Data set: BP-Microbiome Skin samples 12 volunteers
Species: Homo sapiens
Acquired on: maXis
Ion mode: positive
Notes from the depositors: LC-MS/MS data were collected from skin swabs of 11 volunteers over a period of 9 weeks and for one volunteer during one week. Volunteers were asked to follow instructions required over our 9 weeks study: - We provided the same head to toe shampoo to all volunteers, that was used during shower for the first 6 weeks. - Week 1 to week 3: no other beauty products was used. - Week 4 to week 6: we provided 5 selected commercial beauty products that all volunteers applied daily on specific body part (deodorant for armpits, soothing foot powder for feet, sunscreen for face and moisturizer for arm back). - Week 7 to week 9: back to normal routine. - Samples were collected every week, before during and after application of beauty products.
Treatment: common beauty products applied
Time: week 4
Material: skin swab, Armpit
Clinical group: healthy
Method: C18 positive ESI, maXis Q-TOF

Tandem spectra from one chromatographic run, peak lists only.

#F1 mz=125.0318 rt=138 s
large [above 10% of base peak]: [109.027,114.029,125.030]

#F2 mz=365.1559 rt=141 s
large [above 10% of base peak]: [145.070,181.158,194.980,270.166,287.849,294.774,296.274,345.862,363.165,365.156]

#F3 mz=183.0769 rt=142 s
large [above 10% of base peak]: [97.969,100.992,126.042,145.013,153.050,161.062,177.977,181.035,183.077]
small [below 10%]: [140.062]

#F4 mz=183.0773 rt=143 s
large [above 10% of base peak]: [89.937,130.969,136.930,141.962,144.000,159.969,160.902,161.018,161.064,183.080]

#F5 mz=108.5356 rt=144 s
large [above 10% of base peak]: [89.506,98.512,100.254]
small [below 10%]: [88.634]

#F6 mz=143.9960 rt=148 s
large [above 10% of base peak]: [83.019,84.971,86.057,86.096,97.099,101.100,125.057,125.983,127.036,143.996]

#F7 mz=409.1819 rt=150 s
large [above 10% of base peak]: [409.179]
small [below 10%]: [119.985,256.981,261.037,277.105,278.162,292.141,324.999,353.759,394.205]

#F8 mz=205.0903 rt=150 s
large [above 10% of base peak]: [105.068,123.079,139.048,161.064,169.085,183.077,187.100,189.040,191.033,205.093]

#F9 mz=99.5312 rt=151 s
large [above 10% of base peak]: [97.027]

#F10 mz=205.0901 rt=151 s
large [above 10% of base peak]: [114.044,123.075,142.098,143.109,148.059,169.088,183.079,189.042,205.091]
small [below 10%]: [161.061]

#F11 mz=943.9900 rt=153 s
large [above 10% of base peak]: [121.004,153.069,255.174,467.903,579.054,660.186,743.950,893.038,911.639,943.993]

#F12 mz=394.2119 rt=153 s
large [above 10% of base peak]: [86.096,117.091,151.815,155.048,185.115,216.889,255.924,332.040,347.202,394.213]

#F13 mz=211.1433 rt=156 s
large [above 10% of base peak]: [88.997,99.865,125.970,128.107,147.115,153.126,162.008,175.103,189.999,195.124]

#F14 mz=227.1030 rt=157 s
large [above 10% of base peak]: [89.057,139.966,145.955,153.057,161.066,174.077,183.080,203.059,207.050,227.103]

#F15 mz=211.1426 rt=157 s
large [above 10% of base peak]: [86.099,108.911,132.086,133.082,135.103,175.093,177.114,179.029,195.122,211.140]

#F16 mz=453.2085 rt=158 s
large [above 10% of base peak]: [115.110,333.142,451.209,453.207]
small [below 10%]: [80.950,217.083,247.150,354.260,402.218,438.225]

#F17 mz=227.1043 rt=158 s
large [above 10% of base peak]: [143.997,161.071,163.032,177.053,183.071,189.046,205.092,207.051,227.102]
small [below 10%]: [168.035]

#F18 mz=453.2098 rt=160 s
large [above 10% of base peak]: [90.054,273.026,280.910,327.124,348.870,393.207,398.126,413.834,451.230,453.209]

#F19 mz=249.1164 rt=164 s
large [above 10% of base peak]: [115.074,152.065,183.073,189.047,205.089,207.051,226.191,227.100,242.138,249.116]

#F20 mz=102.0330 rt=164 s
large [above 10% of base peak]: [79.019,88.024,88.058,100.031,102.032]
small [below 10%]: [88.092]

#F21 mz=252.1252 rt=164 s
large [above 10% of base peak]: [133.962,163.050,189.914,204.077,207.093,211.010,213.010,213.065,217.144,235.152]

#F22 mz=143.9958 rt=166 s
large [above 10% of base peak]: [84.960,98.064,100.075,121.966,122.016,125.988,126.099,133.029,143.995]

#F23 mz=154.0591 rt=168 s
large [above 10% of base peak]: [109.046,121.044,121.995,127.036,127.090,130.967,141.050,142.048,151.037,154.058]

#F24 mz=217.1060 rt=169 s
large [above 10% of base peak]: [89.065,111.045,129.049,158.078,169.989,173.076,174.991,189.096,195.947,217.102]

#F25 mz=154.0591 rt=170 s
large [above 10% of base peak]: [83.074,110.063,127.033,128.033,129.045,131.970,134.990,136.930,141.052,154.061]

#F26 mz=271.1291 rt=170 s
large [above 10% of base peak]: [85.030,109.064,132.073,161.066,183.075,189.047,213.118,227.103,233.072,271.129]

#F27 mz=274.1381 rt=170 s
large [above 10% of base peak]: [103.072,162.084,164.901,164.987,176.963,220.015,235.051,265.109,272.130,274.139]

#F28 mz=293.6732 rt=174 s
large [above 10% of base peak]: [89.060,143.095,144.078,166.086,183.081,188.106,210.116,251.081,271.124,285.161]

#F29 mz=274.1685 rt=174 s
large [above 10% of base peak]: [89.060,102.066,124.081,133.087,146.092,151.096,221.137,233.120,257.134,266.175]

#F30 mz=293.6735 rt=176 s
large [above 10% of base peak]: [89.057,102.913,133.083,144.077,166.088,177.111,183.079,188.104,189.044,254.140]

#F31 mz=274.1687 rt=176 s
large [above 10% of base peak]: [89.068,115.076,124.078,133.086,151.035,155.103,168.104,177.111,202.097,221.137]

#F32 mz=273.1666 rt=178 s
large [above 10% of base peak]: [109.097,123.079,140.918,167.103,175.117,186.087,199.014,269.096,269.314,273.167]

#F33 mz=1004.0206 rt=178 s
large [above 10% of base peak]: [424.194,517.894,591.195,691.240,707.067,707.643,762.922,843.841,910.187,943.997]

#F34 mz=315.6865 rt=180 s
large [above 10% of base peak]: [89.060,133.086,144.077,166.091,188.102,210.114,221.139,222.140,293.145,307.170]

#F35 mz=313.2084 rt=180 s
large [above 10% of base peak]: [89.058,133.082,147.079,184.135,210.117,221.142,243.154,251.084,296.179,296.680]

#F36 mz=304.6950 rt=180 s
large [above 10% of base peak]: [89.059,102.068,111.066,124.079,133.087,144.077,155.098,177.112,263.032,301.046]

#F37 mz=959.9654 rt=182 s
large [above 10% of base peak]: [309.895,366.977,380.853,421.084,423.016,456.263,547.206,760.842,827.938,959.963]

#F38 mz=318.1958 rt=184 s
large [above 10% of base peak]: [89.059,102.068,124.078,133.084,144.057,146.093,151.097,177.112,199.122,261.042]

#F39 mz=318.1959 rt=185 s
large [above 10% of base peak]: [80.056,89.060,102.072,131.072,133.086,146.099,168.107,177.114,221.137,295.081]

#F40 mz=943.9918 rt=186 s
large [above 10% of base peak]: [177.056,470.016,576.020,652.724,721.992,734.820,768.896,816.026,942.445,943.990]

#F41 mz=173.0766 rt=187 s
large [above 10% of base peak]: [86.099,131.926,136.080,144.005,149.935,150.020,155.104]

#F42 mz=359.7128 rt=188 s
large [above 10% of base peak]: [89.060,133.084,166.088,177.110,178.114,188.103,210.118,232.131,340.714,351.202]

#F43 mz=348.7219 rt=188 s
large [above 10% of base peak]: [89.060,133.085,155.095,165.115,177.110,221.140,243.153,310.086,340.214,340.710]

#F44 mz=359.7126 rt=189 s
large [above 10% of base peak]: [89.061,122.063,133.086,166.090,183.079,188.097,210.115,232.126,340.710,351.204]

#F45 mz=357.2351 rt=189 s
large [above 10% of base peak]: [89.061,133.085,177.112,254.138,318.190,340.207,341.214,348.721,349.223,351.194]

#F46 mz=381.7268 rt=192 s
large [above 10% of base peak]: [89.059,133.087,166.092,177.110,188.101,210.115,221.136,232.123,329.179,373.210]

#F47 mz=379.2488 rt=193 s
large [above 10% of base peak]: [89.061,102.070,124.076,133.087,166.087,281.003,362.230,362.722,363.231,373.722]

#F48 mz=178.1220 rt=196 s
large [above 10% of base peak]: [80.950,119.049,137.918,148.951,176.013,178.126]

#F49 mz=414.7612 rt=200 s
large [above 10% of base peak]: [124.081,133.081,146.094,177.114,221.134,233.078,280.328,321.900,378.727,413.241]

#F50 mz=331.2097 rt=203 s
large [above 10% of base peak]: [107.083,123.040,128.074,148.089,190.120,195.050,226.856,272.157,295.156,331.210]

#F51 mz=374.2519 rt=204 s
large [above 10% of base peak]: [99.084,135.116,144.105,145.049,233.072,281.190,297.182,332.935,336.113,374.253]

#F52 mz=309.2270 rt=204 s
large [above 10% of base peak]: [107.085,117.091,139.076,151.038,193.086,208.061,249.101,250.889,251.201,307.168]

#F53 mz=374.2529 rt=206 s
large [above 10% of base peak]: [97.062,135.113,167.140,171.136,309.720,316.855,374.252]
small [below 10%]: [195.137,213.170,299.173]

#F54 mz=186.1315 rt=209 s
large [above 10% of base peak]: [95.012,125.021,141.088,161.964,163.113,164.113,165.115,169.085,181.122,186.134]

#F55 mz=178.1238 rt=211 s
large [above 10% of base peak]: [128.953,132.002,136.930,159.971,160.988,162.077,171.982,178.120]
small [below 10%]: [121.065]

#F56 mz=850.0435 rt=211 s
large [above 10% of base peak]: [204.126,244.010,245.939,439.991,523.962,552.030,596.772,807.998,809.004,850.046]

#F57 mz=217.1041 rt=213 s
large [above 10% of base peak]: [151.028,193.985,201.111,202.097,213.077,217.103]

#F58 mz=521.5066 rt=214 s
large [above 10% of base peak]: [131.045,177.111,181.046,303.081,335.993,458.070,476.981,498.487,503.293,508.515]

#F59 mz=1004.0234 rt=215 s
large [above 10% of base peak]: [219.094,310.770,373.150,472.775,697.238,790.718,856.291,888.494,943.987,944.999]

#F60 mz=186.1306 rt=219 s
large [above 10% of base peak]: [99.988,125.030,127.092,145.099,145.131,158.954,163.115,164.121,181.124,186.131]
